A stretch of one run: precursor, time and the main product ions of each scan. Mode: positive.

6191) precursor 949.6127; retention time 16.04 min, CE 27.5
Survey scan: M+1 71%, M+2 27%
mz,intensity
91.9475,28
91.9539,53
154.1106,14
288.6900,17
344.2336,16
388.1093,16
526.1300,20
623.6205,18
640.5999,100
764.5965,70

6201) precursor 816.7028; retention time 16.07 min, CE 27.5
mz,intensity
91.9508,4
184.0740,100
185.0780,5

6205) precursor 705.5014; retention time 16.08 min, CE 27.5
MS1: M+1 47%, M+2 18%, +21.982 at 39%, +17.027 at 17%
mz,intensity
71.0862,46
77.0546,49
85.1016,42
91.9492,60
91.9540,68
180.8342,44
204.1293,44
250.8515,51
453.2210,100
469.0031,54
579.3610,85
630.6864,48
705.4971,78

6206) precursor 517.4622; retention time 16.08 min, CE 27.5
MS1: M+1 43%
mz,intensity
57.0704,8
91.9524,8
149.0973,8
171.1687,8
205.1603,10
211.0780,8
218.9039,9
279.9066,7
286.0918,8
433.2951,8
517.4649,100

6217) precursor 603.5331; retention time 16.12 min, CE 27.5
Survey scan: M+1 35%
mz,intensity
91.9500,27
121.0440,8
338.4150,9
343.7755,9
603.5320,100

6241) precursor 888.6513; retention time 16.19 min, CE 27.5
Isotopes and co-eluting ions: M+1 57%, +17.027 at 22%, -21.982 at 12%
mz,intensity
91.9507,42
119.0136,8
134.8366,10
184.0749,15
342.3582,10
389.4547,10
571.8519,10
625.7269,11
642.7095,9
756.3658,10
820.6701,100

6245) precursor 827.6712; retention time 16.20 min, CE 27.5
mz,intensity
91.9491,4
184.0740,100
185.0782,6

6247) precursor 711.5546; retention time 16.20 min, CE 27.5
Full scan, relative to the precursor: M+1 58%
mz,intensity
60.9014,38
91.9481,100
91.9536,90
341.8373,49
353.1598,43
510.9382,47
546.2177,60
681.0034,54
711.5555,98

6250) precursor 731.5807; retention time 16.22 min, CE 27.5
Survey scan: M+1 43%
mz,intensity
61.9632,20
66.9712,17
91.9515,100
184.0742,39
265.1786,51
375.3530,27
439.3794,25
489.3949,30
731.5808,55

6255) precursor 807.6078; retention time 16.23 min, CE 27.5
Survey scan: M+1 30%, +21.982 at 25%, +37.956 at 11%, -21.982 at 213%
mz,intensity
56.9309,23
60.9191,27
60.9574,24
91.9479,48
91.9533,78
184.0742,100
565.4268,63
732.9031,39
807.6060,46

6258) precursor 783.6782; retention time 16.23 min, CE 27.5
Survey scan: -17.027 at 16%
mz,intensity
91.9474,13
91.9536,24
105.8550,8
168.0639,8
184.0738,89
185.0776,11
196.9535,6
264.2695,67
265.2726,100
266.2762,42
267.2801,14
282.2798,8
284.2865,8
304.0224,8
439.3827,8
687.1603,7

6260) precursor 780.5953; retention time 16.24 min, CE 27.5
mz,intensity
252.2693,10
264.2693,100
282.2798,9

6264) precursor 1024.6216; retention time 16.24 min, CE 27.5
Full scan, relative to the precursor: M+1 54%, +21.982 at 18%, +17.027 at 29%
mz,intensity
89.0602,15
91.9480,23
91.9541,40
164.9617,13
208.0857,12
309.2786,36
820.6691,100

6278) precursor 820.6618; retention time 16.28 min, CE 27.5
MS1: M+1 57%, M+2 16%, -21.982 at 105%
mz,intensity
91.9478,1
91.9538,2
95.0857,1
184.0746,1
367.3416,1
410.4194,1
732.8134,1
820.6664,100

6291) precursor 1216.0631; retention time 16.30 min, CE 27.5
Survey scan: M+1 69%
mz,intensity
87.0444,9
91.9509,39
91.9561,10
309.2810,16
389.3773,11
410.3942,11
439.3781,22
461.3603,24
577.5197,14
661.5404,100
706.1526,11

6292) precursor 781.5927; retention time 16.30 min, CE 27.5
mz,intensity
250.2536,6
252.2697,11
253.2724,6
264.2695,100
265.2729,64
282.2801,9
283.2841,6

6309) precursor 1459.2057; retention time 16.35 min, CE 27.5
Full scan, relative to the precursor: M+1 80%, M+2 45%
mz,intensity
820.6663,100

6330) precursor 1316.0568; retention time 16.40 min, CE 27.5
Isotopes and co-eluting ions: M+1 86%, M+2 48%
mz,intensity
91.9517,50
111.0150,13
676.6261,100
677.5179,20
677.6263,94
750.7141,15

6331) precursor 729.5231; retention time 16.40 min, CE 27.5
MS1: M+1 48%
mz,intensity
71.0857,4
90.9770,11
91.9508,17
95.0859,4
109.1018,4
183.1755,6
439.3802,27
461.3616,30
467.4116,5
661.5404,100

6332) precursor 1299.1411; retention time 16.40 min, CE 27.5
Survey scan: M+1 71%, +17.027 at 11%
mz,intensity
183.1747,8
433.3327,4
439.3793,27
440.3828,10
441.3873,7
461.3618,18
467.4121,4
661.5399,100

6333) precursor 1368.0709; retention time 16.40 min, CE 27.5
mz,intensity
120.8876,4
439.3807,16
440.3818,13
461.3607,18
462.3625,10
661.5391,100
662.5436,98
874.8739,5

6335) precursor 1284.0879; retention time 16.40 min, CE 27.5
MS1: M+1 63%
mz,intensity
91.9525,10
371.1205,5
421.8020,5
439.3754,21
461.3602,18
644.5984,5
645.5425,46
661.5390,100

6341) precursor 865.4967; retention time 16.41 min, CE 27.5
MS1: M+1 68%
mz,intensity
69.9569,12
90.9769,100
91.9524,60
158.9651,97
186.0309,17
226.9515,31
338.7272,15
348.9341,16
406.4081,13
494.2809,17

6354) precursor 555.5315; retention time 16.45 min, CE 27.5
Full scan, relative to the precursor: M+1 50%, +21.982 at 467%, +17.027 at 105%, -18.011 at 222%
mz,intensity
57.0706,34
71.0858,33
91.9506,100
167.0059,32
275.9060,35
317.2249,31
444.1780,43
525.2741,39

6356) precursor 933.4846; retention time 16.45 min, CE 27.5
mz,intensity
90.9769,44
91.9508,83
104.9919,20
125.0749,22
158.9647,83
215.0617,23
226.9526,100
308.0068,25
375.7379,27
451.0916,27
569.2303,22

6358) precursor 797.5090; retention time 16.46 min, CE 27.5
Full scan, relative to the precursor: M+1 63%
mz,intensity
60.0036,38
79.9118,39
91.9492,78
91.9552,73
97.9542,38
124.9301,38
184.0742,100
210.0389,44
225.9379,38
294.1252,50
509.2339,41
541.8889,41

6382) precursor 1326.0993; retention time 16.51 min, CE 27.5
mz,intensity
383.3173,6
405.2977,7
439.3804,8
461.3613,11
465.3960,8
487.3771,10
521.4612,4
543.4402,6
661.5401,49
687.5560,100

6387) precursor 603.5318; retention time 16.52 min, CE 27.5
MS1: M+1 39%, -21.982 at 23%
mz,intensity
91.9519,27
574.0259,9
588.0944,8
603.5315,100

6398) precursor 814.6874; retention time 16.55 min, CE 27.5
mz,intensity
86.0967,5
91.9532,8
184.0740,100
185.0772,9

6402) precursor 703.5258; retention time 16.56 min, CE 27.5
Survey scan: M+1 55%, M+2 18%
mz,intensity
52.0002,11
91.9473,13
91.9528,48
158.8619,14
184.0744,49
199.8180,14
239.7831,14
394.9265,18
405.8092,14
662.5424,100

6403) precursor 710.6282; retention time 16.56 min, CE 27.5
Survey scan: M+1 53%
mz,intensity
51.8604,25
55.0125,21
55.5621,24
60.2099,23
69.3650,24
71.6590,28
78.4066,26
91.9530,100
99.7650,28
148.3126,27
165.0684,32
188.7131,29
193.3684,41

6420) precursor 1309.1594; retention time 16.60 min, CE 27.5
mz,intensity
661.5407,8
670.6131,100

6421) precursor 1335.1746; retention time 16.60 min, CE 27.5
mz,intensity
670.6132,100
687.5571,17

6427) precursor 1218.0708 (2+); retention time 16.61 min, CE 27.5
mz,intensity
179.9076,10
211.2981,10
233.6876,11
301.7175,13
312.7660,13
354.3889,12
401.9255,13
577.5192,33
578.5220,44
579.5272,16
661.5422,45
662.5436,100
663.5491,52
670.4161,16
726.2362,16
915.2417,18
1244.5271,15
1283.2738,16

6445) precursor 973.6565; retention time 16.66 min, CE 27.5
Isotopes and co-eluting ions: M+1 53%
mz,intensity
86.0967,18
91.9507,14
146.9824,13
654.5115,5
654.6182,100
778.6105,64
837.6827,18

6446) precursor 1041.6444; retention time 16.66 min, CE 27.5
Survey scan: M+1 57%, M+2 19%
mz,intensity
86.0968,19
89.0602,4
91.9485,9
91.9544,9
93.0761,5
135.9508,4
146.9821,12
210.2370,5
284.2786,5
309.2815,8
314.7993,4
430.1732,6
654.6189,100
710.1056,5
723.6081,4
778.6108,96
837.6843,41
917.0548,5
941.6453,5

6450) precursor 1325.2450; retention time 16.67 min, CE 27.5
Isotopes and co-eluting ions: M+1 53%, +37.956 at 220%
mz,intensity
91.9476,32
91.9538,64
114.0662,22
134.8879,20
243.0739,22
511.4705,25
644.0412,22
670.6102,89
671.6157,100
676.6182,75
677.6220,60
829.0173,24

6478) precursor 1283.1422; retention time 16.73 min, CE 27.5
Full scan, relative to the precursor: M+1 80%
mz,intensity
91.9491,6
91.9552,4
644.5975,100
661.5406,20

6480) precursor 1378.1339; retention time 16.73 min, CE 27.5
mz,intensity
309.2780,14
431.9709,13
654.6135,31
655.6215,15
687.5561,32
688.5529,27
713.5731,91
714.5765,100
735.5173,15
778.6089,26
779.6019,17
838.6757,16

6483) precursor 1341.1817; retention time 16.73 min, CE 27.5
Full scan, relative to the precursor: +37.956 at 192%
mz,intensity
132.9753,7
207.2234,7
259.7232,7
264.1502,8
344.9621,7
652.1893,8
654.6168,21
655.6243,8
676.6243,100
687.5467,20
779.6257,8
838.6738,9
1013.4900,10

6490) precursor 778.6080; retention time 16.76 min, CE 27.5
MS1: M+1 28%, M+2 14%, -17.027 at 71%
mz,intensity
81.0520,5
91.9511,30
146.9824,31
184.0753,10
458.2817,7
654.6169,100
661.2011,7
778.6003,11

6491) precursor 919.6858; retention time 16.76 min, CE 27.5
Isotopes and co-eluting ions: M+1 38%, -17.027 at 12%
mz,intensity
86.0965,31
91.9509,19
103.9812,6
146.9825,16
184.0739,81
185.0771,11
548.4790,6
654.6172,100
778.6106,58
837.6817,22

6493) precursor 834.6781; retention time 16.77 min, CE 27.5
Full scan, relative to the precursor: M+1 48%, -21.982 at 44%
mz,intensity
86.0968,3
91.9511,6
146.9830,5
184.0739,20
223.1763,3
252.0903,3
411.0963,3
605.6433,3
651.5327,5
704.5872,3
834.6825,100

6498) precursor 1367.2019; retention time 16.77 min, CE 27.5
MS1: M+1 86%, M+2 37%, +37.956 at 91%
mz,intensity
206.9317,14
352.8976,16
654.6198,20
676.6254,100
713.5618,41
779.6016,20

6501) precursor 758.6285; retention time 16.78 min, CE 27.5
mz,intensity
86.0967,5
91.9525,5
184.0740,100

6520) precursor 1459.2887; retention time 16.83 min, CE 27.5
mz,intensity
146.9820,17
654.6182,100
655.6223,59
778.6136,50
779.6095,41
837.6803,21
838.6802,13

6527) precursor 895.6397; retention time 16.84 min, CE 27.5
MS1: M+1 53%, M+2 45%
mz,intensity
86.0967,21
91.9528,35
169.8635,7
184.0742,41
397.7913,10
522.0910,8
654.6176,100
778.6055,57
837.6725,14

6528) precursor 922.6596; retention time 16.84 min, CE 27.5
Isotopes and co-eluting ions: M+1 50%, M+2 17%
mz,intensity
78.8921,7
86.0969,24
91.9503,54
146.9825,16
162.1567,8
182.0775,9
184.0745,30
509.1215,12
654.6172,100
778.6099,63
837.6860,18

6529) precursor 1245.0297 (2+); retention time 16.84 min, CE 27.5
mz,intensity
211.1283,5
230.0754,5
236.4650,5
248.3169,5
252.7668,5
309.8587,5
326.1019,6
378.0074,6
501.9665,6
654.6151,67
655.6257,16
778.6118,100
779.6180,20
837.6857,73
838.6889,15
967.0889,7
2384.6597,8

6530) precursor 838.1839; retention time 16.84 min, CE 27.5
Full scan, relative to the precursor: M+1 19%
mz,intensity
86.0967,36
91.9528,6
146.9821,28
654.6177,100
655.6201,22
778.6107,33
779.6136,6

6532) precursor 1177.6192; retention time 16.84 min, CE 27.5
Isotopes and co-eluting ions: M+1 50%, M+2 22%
mz,intensity
86.0967,18
91.9489,57
91.9551,26
530.0265,12
654.6208,100
778.6126,88
837.6847,86
883.0030,13

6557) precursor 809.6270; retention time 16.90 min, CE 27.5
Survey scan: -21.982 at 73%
mz,intensity
79.9198,27
79.9644,20
86.0966,27
91.9495,56
146.1587,22
146.9820,91
184.0740,86
234.0719,24
257.2125,40
265.1783,61
444.0858,24
567.4389,88
797.6715,27
809.6271,100

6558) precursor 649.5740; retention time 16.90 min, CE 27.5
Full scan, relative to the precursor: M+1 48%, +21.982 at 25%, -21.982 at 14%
mz,intensity
50.9693,6
60.0097,5
91.9517,22
134.1263,7
446.3040,8
489.7544,8
649.5745,100

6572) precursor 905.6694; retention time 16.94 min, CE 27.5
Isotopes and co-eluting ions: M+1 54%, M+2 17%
mz,intensity
86.0968,23
91.9535,4
146.9822,14
184.0743,16
654.6190,100
778.6120,62
837.6774,15

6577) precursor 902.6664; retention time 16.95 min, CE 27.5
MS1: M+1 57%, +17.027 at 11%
mz,intensity
70.9780,5
77.9149,4
80.0313,4
91.9488,16
91.9550,10
133.9747,6
184.0755,9
372.1335,7
634.3856,6
725.3861,6
834.6812,100

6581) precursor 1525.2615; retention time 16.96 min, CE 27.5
mz,intensity
115.7806,15
122.9932,17
124.6286,18
147.8131,16
152.1259,17
222.9303,15
243.0462,15
264.4389,16
271.9281,18
308.3930,15
331.2999,18
561.0471,19
673.9344,21
834.6852,87
835.6892,100
1474.3907,17

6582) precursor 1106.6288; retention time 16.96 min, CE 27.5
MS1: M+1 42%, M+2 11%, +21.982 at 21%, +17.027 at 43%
mz,intensity
88.9656,9
89.0601,12
91.8733,8
91.9528,41
95.8546,9
309.2807,16
351.3218,9
471.0052,9
652.8499,12
834.6816,100

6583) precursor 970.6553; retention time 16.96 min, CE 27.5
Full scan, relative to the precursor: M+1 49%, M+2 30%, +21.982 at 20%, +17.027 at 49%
mz,intensity
80.9636,28
91.9489,100
91.9552,76
161.1035,30
344.7207,34
366.8875,32
396.4011,32
416.3479,36

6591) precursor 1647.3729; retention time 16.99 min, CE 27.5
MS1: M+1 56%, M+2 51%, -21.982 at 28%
mz,intensity
732.8016,4
834.6827,100
835.6857,60
1099.0442,4
1602.7133,5

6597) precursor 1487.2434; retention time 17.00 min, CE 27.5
mz,intensity
308.7087,9
579.6964,11
834.6851,97
835.6831,100

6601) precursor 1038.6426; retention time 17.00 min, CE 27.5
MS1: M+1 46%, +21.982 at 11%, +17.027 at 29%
mz,intensity
91.9502,27
117.0213,7
179.7912,8
184.0742,19
709.9044,8
778.2570,9
834.6815,100

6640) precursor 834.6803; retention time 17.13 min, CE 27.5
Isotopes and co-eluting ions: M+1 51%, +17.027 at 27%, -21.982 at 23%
mz,intensity
85.1016,2
91.9488,4
135.1179,2
184.0742,10
834.6830,100

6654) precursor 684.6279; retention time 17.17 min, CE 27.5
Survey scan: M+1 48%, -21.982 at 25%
mz,intensity
51.0693,2
76.0697,5
91.9519,6
110.8933,2
241.7579,2
259.1522,2
320.1081,2
575.8845,2
684.6292,100

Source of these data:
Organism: Mus musculus
Acquired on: Thermo Q Exactive Orbitrap
Study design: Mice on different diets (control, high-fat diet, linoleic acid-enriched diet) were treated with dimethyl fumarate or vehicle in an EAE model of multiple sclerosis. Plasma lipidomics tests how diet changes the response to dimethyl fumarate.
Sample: material: blood plasma; treatment: vehicle; medium: linoleic acid-enriched diet; chromatography: Reversed phase; Thermo Acclaim C30 (150 x 2.1mm,3um); sample source: Plasma
Project: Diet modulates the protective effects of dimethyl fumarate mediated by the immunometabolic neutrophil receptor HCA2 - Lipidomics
